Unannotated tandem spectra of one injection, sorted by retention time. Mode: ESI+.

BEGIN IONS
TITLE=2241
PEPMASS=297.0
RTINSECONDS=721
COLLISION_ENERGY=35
123.2 5
136.1 100
215.1 4
236.9 12
250.8 7
255.2 8
265.2 16
279.1 42
280.2 34
281.0 8
END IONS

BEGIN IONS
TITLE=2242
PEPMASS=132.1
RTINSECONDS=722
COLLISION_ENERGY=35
86.2 100
END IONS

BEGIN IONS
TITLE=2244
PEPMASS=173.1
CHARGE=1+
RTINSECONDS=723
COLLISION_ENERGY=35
130.4 6
131.4 6
132.1 7
145.1 8
155.2 29
156.1 100
END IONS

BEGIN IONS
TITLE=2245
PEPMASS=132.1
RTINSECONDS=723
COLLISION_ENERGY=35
86.1 100
END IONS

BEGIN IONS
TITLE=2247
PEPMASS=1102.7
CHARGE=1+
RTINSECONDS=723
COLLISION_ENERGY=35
485.3 24
486.3 18
607.3 15
608.4 13
647.3 18
648.4 29
665.3 100
666.3 75
1044.5 22
1084.6 47
END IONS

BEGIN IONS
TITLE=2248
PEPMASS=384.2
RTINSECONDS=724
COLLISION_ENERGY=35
132.2 100
END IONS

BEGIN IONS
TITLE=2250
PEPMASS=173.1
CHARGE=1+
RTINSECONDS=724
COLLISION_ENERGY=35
130.2 5
131.1 5
132.1 7
145.1 6
155.3 26
156.1 100
END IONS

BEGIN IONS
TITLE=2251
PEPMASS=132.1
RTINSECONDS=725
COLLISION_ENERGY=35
86.1 100
END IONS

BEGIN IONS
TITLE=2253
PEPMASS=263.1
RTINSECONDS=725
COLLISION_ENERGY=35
86.1 8
132.1 100
END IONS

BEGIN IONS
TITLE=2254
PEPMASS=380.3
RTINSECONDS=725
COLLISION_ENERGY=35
249.1 14
312.0 100
END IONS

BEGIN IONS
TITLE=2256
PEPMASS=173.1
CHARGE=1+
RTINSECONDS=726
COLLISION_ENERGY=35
131.2 7
132.2 6
145.1 7
155.3 20
156.2 100
END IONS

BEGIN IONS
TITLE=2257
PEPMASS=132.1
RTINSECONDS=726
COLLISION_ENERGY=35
86.2 100
END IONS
